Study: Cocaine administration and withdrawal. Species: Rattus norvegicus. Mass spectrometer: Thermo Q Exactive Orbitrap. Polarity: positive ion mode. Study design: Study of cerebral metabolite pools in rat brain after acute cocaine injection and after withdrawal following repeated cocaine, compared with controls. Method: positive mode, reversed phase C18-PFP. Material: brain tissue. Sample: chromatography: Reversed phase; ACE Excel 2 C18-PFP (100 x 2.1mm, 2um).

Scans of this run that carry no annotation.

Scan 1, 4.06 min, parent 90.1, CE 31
58.2|417;
60.7|1270;
61.3|1251;
62.0|5225;
72.1|10000;
73.2|477

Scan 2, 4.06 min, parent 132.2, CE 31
86.2|10000

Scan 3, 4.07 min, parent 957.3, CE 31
854.9|2913;
875.1|2854;
888.1|10000;
889.0|5005;
889.9|3171;
911.2|3564;
917.0|4346;
920.3|2822;
937.9|3662;
940.5|2898

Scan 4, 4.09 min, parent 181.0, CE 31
133.1|6826;
134.1|10000;
135.1|1936;
149.0|2625;
162.0|402;
163.1|788

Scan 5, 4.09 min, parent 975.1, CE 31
507.0|1138;
605.9|1694;
707.5|1449;
746.8|1191;
755.4|3552;
756.0|1819;
854.5|1691;
901.4|1516;
907.3|10000;
956.1|1099

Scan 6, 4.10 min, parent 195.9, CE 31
134.1|2150;
135.1|1958;
151.1|929;
163.2|1379;
163.9|10000;
177.0|712;
178.1|903

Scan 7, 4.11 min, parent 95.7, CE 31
63.5|891;
67.2|10000;
68.2|3384

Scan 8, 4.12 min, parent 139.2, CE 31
69.0|10000;
83.1|1035;
95.1|579;
97.2|442;
121.1|3579;
139.1|453

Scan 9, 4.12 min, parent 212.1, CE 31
193.1|455;
195.1|10000

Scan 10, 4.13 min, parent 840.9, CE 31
538.1|10000;
579.1|1981;
628.0|2045;
636.9|6270;
637.5|3826;
693.4|1718;
707.2|4788;
708.3|1168;
828.7|2468;
829.4|1560

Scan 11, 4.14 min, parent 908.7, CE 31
538.1|2367;
579.2|774;
637.0|2905;
707.3|2247;
708.3|497;
738.4|2034;
739.1|1343;
795.2|2379;
834.7|6162;
840.6|10000

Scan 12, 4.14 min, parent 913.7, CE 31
838.6|2827;
844.6|10000;
868.6|1704;
875.4|1624;
894.3|2715;
895.2|2266;
896.4|3418;
897.4|2532;
900.0|3057;
900.9|1851

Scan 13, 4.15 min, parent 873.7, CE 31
679.6|3591;
707.2|2074;
735.9|4866;
736.5|1600;
762.2|3333;
800.0|1946;
805.8|4321;
829.8|10000;
830.7|1943;
849.2|6606

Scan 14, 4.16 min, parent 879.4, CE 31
670.4|6631;
827.5|4119;
832.7|5396;
833.6|6938;
855.9|6162;
860.2|6870;
861.4|9097;
862.3|4319;
864.4|4727;
865.4|10000

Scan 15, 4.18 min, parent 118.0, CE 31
72.1|10000

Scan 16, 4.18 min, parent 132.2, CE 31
86.1|10000

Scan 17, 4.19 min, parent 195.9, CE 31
134.1|2400;
135.1|1516;
163.3|2268;
164.0|10000;
177.1|1542;
178.1|1472

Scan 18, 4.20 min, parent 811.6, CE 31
494.9|1639;
594.2|875;
643.5|940;
681.0|927;
739.3|915;
745.4|10000;
746.1|4868;
795.6|924;
799.7|877;
802.1|1035

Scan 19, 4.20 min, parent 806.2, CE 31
575.0|514;
577.8|1057;
578.6|683;
631.2|1133;
631.8|602;
634.5|1294;
707.2|459;
724.6|2161;
762.3|10000;
763.7|630

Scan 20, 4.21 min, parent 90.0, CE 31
57.1|737;
61.3|3044;
62.1|4631;
72.0|10000;
73.2|439

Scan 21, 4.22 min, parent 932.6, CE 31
538.1|2090;
637.1|3569;
707.2|1233;
738.5|4009;
794.9|1215;
858.7|4260;
864.6|10000

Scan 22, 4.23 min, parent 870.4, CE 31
582.3|1111;
740.3|1887;
761.9|1398;
762.6|1154;
767.0|10000;
791.5|2242;
842.6|994;
856.9|925;
858.4|1106;
859.2|936

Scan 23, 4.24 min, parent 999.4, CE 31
803.4|407;
806.2|419;
875.8|1076;
917.8|1440;
932.5|5308;
934.5|1005;
936.1|578;
949.6|2284;
955.5|10000

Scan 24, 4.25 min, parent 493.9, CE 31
482.3|10000

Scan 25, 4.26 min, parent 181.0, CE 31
133.2|6396;
134.1|10000;
135.1|2010;
149.0|3508;
162.0|437;
163.1|907

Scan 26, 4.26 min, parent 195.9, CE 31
163.2|1296;
164.0|10000;
177.1|864;
178.1|775

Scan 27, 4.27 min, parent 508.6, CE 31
497.0|10000

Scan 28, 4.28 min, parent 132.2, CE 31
86.1|10000

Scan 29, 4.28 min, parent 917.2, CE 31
775.2|623;
831.6|504;
856.4|859;
876.6|1433;
880.7|1360;
881.4|4304;
884.0|3755;
887.5|10000;
902.9|662

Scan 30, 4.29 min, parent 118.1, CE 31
72.1|10000

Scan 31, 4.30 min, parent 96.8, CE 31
55.1|7085;
65.1|425;
67.1|2477;
69.1|10000;
79.0|9980;
97.1|1298

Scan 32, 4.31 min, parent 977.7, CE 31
894.2|4031;
900.2|3047;
932.5|10000;
933.9|3821;
947.7|2937;
959.6|3557;
960.6|3472;
962.8|3687;
964.5|5454;
965.4|3721

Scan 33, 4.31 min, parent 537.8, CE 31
251.5|491;
265.0|472;
291.2|484;
295.5|466;
305.8|533;
320.5|511;
335.1|469;
349.7|586;
502.7|478;
526.4|10000

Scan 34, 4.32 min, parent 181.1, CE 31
95.2|1176;
107.1|1696;
121.1|1019;
133.1|3245;
134.1|5669;
135.1|10000;
139.1|1171;
145.1|1853;
149.0|3113;
163.1|8091

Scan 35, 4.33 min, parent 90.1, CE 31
57.2|555;
61.4|2213;
62.1|4470;
72.0|10000

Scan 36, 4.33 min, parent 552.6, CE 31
221.1|519;
251.6|775;
273.6|626;
295.5|605;
305.9|549;
320.5|614;
335.1|517;
349.8|540;
517.3|554;
541.0|10000

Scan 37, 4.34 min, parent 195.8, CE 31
151.0|648;
163.2|2273;
164.0|10000;
167.1|529;
177.1|1686;
178.1|1718;
179.1|496

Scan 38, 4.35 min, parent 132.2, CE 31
86.2|10000

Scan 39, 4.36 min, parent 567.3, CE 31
229.6|624;
251.7|924;
273.5|765;
305.9|561;
320.5|641;
335.2|668;
349.8|784;
532.0|568;
546.7|948;
555.7|10000

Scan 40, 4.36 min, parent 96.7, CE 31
55.2|6533;
56.9|528;
67.1|1060;
69.1|8447;
79.1|10000

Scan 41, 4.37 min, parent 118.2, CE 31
72.1|10000

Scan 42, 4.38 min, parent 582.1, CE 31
221.1|791;
229.7|726;
251.6|751;
295.6|738;
305.9|727;
320.5|936;
335.2|947;
349.8|668;
561.4|766;
570.4|10000

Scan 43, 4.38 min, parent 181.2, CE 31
133.2|6030;
134.1|10000;
135.1|2612;
149.0|2051;
163.0|712

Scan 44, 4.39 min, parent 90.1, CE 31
61.1|2546;
62.1|5039;
72.0|10000;
73.2|556

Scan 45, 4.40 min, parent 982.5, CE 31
937.3|8306;
943.4|5796;
948.5|8076;
953.7|7925;
957.0|8525;
960.0|5435;
963.4|10000;
966.6|6958;
967.2|8525;
969.7|9375

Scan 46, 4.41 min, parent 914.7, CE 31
775.6|854;
869.4|952;
878.5|927;
881.1|922;
895.1|1054;
896.3|1278;
897.7|989;
898.3|992;
902.8|873;
913.1|10000

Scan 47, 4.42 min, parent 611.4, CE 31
221.1|1321;
251.6|1406;
273.6|1628;
295.7|1372;
305.8|1371;
320.5|1338;
335.1|1660;
576.1|1395;
590.8|1790;
599.7|10000

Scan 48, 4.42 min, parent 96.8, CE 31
55.2|6870;
67.2|1541;
69.1|10000;
79.1|7476;
97.1|527

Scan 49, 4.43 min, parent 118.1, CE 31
72.1|10000

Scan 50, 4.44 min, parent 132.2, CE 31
86.1|10000

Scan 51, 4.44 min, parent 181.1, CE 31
132.3|427;
133.2|5957;
134.1|10000;
135.1|2319;
149.0|3772;
162.1|469;
163.1|623

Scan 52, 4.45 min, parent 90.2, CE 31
60.9|1635;
62.0|8569;
71.5|917;
72.2|10000

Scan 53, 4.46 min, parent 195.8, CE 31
133.1|415;
149.1|622;
151.1|1901;
154.1|541;
163.2|2737;
164.1|10000;
167.0|579;
177.1|1644;
178.0|1718

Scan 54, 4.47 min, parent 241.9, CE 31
225.1|10000

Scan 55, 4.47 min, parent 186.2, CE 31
110.1|9141;
111.2|1092;
139.1|1760;
153.1|1174;
154.1|3606;
157.0|1735;
158.1|1448;
167.1|10000;
168.1|3362;
169.0|5298

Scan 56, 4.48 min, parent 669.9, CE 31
575.4|6260;
585.0|5928;
603.1|5454;
613.9|4971;
625.7|9136;
629.0|5894;
646.3|7832;
650.8|5801;
651.4|6475;
652.1|10000

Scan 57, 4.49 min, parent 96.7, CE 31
55.2|9434;
69.1|10000;
79.1|7881;
97.1|686

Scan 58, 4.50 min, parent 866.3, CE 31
542.2|1119;
579.2|444;
707.2|1578;
708.2|476;
754.2|1675;
784.0|606;
797.7|730;
821.4|441;
822.0|10000;
823.1|848

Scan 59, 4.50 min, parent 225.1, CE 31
119.1|720;
133.2|10000;
134.2|911;
161.1|4424;
162.2|476;
165.1|923;
174.2|2502;
189.1|591;
207.1|5308;
208.2|573

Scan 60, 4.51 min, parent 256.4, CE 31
212.9|6772;
224.1|4250;
224.9|7642;
227.0|8203;
237.1|6738;
238.1|8130;
239.0|6719;
240.0|3982;
243.0|6309;
256.3|10000
